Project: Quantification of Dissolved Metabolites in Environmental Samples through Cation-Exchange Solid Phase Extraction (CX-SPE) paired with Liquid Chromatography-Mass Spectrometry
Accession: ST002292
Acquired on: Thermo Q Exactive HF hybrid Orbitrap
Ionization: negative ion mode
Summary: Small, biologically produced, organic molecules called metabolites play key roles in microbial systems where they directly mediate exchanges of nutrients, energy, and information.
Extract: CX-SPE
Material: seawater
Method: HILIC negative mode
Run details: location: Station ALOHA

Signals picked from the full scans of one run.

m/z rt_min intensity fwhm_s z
94.040 1.13 1.2e5 23 -
146.046 1.13 8.1e4 13 -
61.027 1.13 7.8e4 10 -
178.073 1.13 6.9e4 15 -
122.035 1.18 3.8e5 8 -
123.067 1.18 2.5e5 8 -
110.024 1.18 1.2e5 86 -
179.057 1.18 6.8e4 24 -
241.085 1.18 5.9e4 22 -
131.043 1.18 5.6e4 20 -
61.001 1.19 3.8e5 9 -
61.116 1.19 1.5e5 10 -
208.934 1.19 6.8e4 44 -
136.991 1.21 6.6e4 36 -
123.901 1.22 1.0e5 61 -
189.089 1.22 5.7e4 17 -
355.099 1.24 1.5e5 82 -
174.078 1.24 1.3e5 15 -
160.062 1.24 1.3e5 17 -
120.019 1.24 8.9e4 10 -
169.052 1.24 7.9e4 28 -
147.031 1.24 7.9e4 22 -
178.062 1.24 5.1e4 20 -
172.957 1.26 2.3e5 78 -
167.053 1.26 1.3e5 9 -
228.089 1.27 9.4e4 28 -
229.084 1.27 5.2e4 13 -
158.054 1.27 5.1e4 10 -
154.947 1.29 1.2e5 59 -
76.987 1.30 1.1e5 11 -
311.169 1.32 2.2e5 84 -
61.027 1.32 8.8e4 11 -
122.071 1.32 7.2e4 10 -
203.094 1.32 7.2e4 27 -
134.864 1.32 6.4e4 13 -
242.105 1.32 5.6e4 32 -
161.046 1.33 1.5e5 20 -
107.037 1.33 1.2e5 18 -
61.998 1.33 8.8e4 20 -
93.045 1.33 6.6e4 25 -
267.100 1.33 5.2e4 6 -
215.094 1.33 5.2e4 21 -
283.058 1.33 5.1e4 4 -
241.218 1.33 4.9e4 72 -
434.107 1.35 3.0e5 9 -
449.144 1.35 2.9e5 9 1
379.069 1.35 2.5e5 9 1
285.208 1.35 2.5e5 8 -
84.027 1.35 5.2e4 9 -
326.188 1.35 4.9e4 61 -
435.128 1.37 4.9e4 4 -
256.022 1.38 3.7e5 7 -
293.079 1.38 8.0e4 7 -
334.182 1.40 2.7e5 9 1
236.032 1.40 1.9e5 9 -
296.130 1.40 1.5e5 8 -
240.065 1.40 1.1e5 9 -
253.047 1.40 1.1e5 7 -
280.120 1.40 6.6e4 7 -
264.088 1.40 6.4e4 6 -
435.111 1.40 6.1e4 7 -
290.104 1.40 6.1e4 5 -
279.161 1.41 1.8e5 18 -
331.156 1.41 1.8e5 20 -
393.082 1.41 1.6e5 9 -
208.098 1.41 1.6e5 12 -
261.052 1.41 1.3e5 8 -
292.083 1.41 1.1e5 12 -
342.099 1.41 9.2e4 7 -
357.135 1.41 8.8e4 7 -
219.077 1.41 8.5e4 8 -
278.067 1.41 8.2e4 4 -
354.118 1.41 7.5e4 6 -
365.053 1.41 6.9e4 6 -
351.125 1.41 6.7e4 5 -
405.084 1.41 6.6e4 6 -
279.063 1.41 6.6e4 5 -
351.161 1.41 5.4e4 6 -
351.037 1.43 3.0e5 7 -
233.122 1.43 2.5e5 5 -
302.043 1.43 1.9e5 7 -
305.086 1.43 1.2e5 7 -
343.192 1.43 1.0e5 9 -
262.073 1.43 1.0e5 12 -
259.999 1.43 9.2e4 4 -
369.172 1.43 9.1e4 4 -
309.150 1.43 8.7e4 10 -
407.098 1.43 8.2e4 9 -
381.172 1.43 5.9e4 7 -
345.081 1.43 5.7e4 8 -
207.139 1.45 3.9e5 7 -
298.072 1.45 2.6e5 7 -
317.140 1.45 2.3e5 20 -
327.125 1.45 1.6e5 19 -
295.135 1.45 1.5e5 13 -
341.177 1.45 1.5e5 12 -
223.134 1.45 1.4e5 21 -
213.186 1.45 1.2e5 9 -
195.139 1.45 1.2e5 13 -
343.102 1.45 1.2e5 10 -
307.065 1.45 1.0e5 5 -
315.197 1.45 1.0e5 11 -
255.070 1.45 1.0e5 9 -
236.106 1.45 9.9e4 5 -
241.011 1.45 8.5e4 7 -
305.104 1.45 8.1e4 4 -
355.192 1.45 7.0e4 10 -
371.187 1.45 6.6e4 9 -
287.129 1.46 4.3e5 15 -
261.114 1.46 4.0e5 20 1
275.130 1.46 3.2e5 17 -
301.145 1.46 3.2e5 15 -
257.155 1.46 3.2e5 10 -
303.124 1.46 2.8e5 18 -
208.000 1.46 2.8e5 7 -
301.182 1.46 2.6e5 10 -
248.080 1.46 2.6e5 12 -
315.161 1.46 2.5e5 21 -
225.052 1.46 2.4e5 8 -
301.109 1.46 2.4e5 18 -
317.176 1.46 2.3e5 19 -
233.155 1.46 2.1e5 15 -
313.109 1.46 1.8e5 19 -
309.172 1.46 1.7e5 10 -
329.140 1.46 1.7e5 17 -
208.147 1.46 1.6e5 6 -
341.140 1.46 1.6e5 13 -
225.150 1.46 1.5e5 11 -
333.172 1.46 1.4e5 16 -
305.176 1.46 1.4e5 15 -
306.114 1.46 1.3e5 6 -
343.065 1.46 1.3e5 12 -
331.192 1.46 1.3e5 13 -
323.130 1.46 1.2e5 16 -
247.171 1.46 1.2e5 7 -
355.156 1.46 1.1e5 13 -
329.104 1.46 1.1e5 9 -
300.089 1.46 1.0e5 8 -
247.036 1.46 1.0e5 7 -
317.104 1.46 9.9e4 12 -
307.135 1.46 9.7e4 10 -
271.171 1.46 9.2e4 13 -
327.197 1.46 8.0e4 8 -
353.177 1.46 7.8e4 8 -
204.066 1.46 7.8e4 5 -
371.151 1.46 6.0e4 8 -
191.046 1.48 3.9e5 7 -
272.061 1.48 3.6e5 8 -
287.166 1.48 3.5e5 13 -
311.130 1.48 2.7e5 15 -
295.098 1.48 2.4e5 9 -
299.166 1.48 1.9e5 14 -
235.061 1.48 1.9e5 9 -
325.145 1.48 1.8e5 11 -
245.155 1.48 1.7e5 14 -
325.110 1.48 1.6e5 17 -
241.181 1.48 1.4e5 6 -
313.182 1.48 1.3e5 11 -
303.070 1.48 1.3e5 11 -
339.125 1.48 1.2e5 16 -
133.065 1.48 1.1e5 14 -
277.124 1.48 1.0e5 5 -
279.140 1.48 8.9e4 8 -
269.155 1.48 8.3e4 7 -
321.172 1.48 8.2e4 9 -
353.141 1.48 7.8e4 8 -
267.139 1.48 7.6e4 7 -
367.156 1.48 7.5e4 8 -
233.082 1.49 3.6e5 20 -
327.161 1.49 1.6e5 18 -
247.113 1.49 9.3e4 6 -
205.062 1.49 9.2e4 5 -
187.134 1.51 3.5e5 7 -
281.151 1.51 3.4e5 7 -
315.071 1.51 3.3e5 15 -
243.139 1.51 3.1e5 11 -
231.139 1.51 3.0e5 10 -
313.145 1.51 2.7e5 17 -
289.055 1.51 2.5e5 7 -
281.082 1.51 2.2e5 7 -
227.165 1.51 2.1e5 7 -
297.152 1.51 2.1e5 18 -
224.020 1.51 1.8e5 8 -
263.129 1.51 1.6e5 29 -
251.145 1.51 1.4e5 10 -
311.094 1.51 1.3e5 7 -
290.086 1.51 1.2e5 7 -
281.141 1.51 1.1e5 10 -
339.161 1.51 1.0e5 10 -
307.156 1.51 9.9e4 10 -
285.114 1.53 3.5e5 16 -
207.066 1.53 3.4e5 8 -
283.134 1.53 3.1e5 14 -
273.150 1.53 3.1e5 14 -
275.093 1.53 2.9e5 21 -
266.104 1.53 2.6e5 10 -
303.161 1.53 2.5e5 21 -
315.034 1.53 2.4e5 9 -
265.182 1.53 2.1e5 8 -
221.045 1.53 2.0e5 9 -
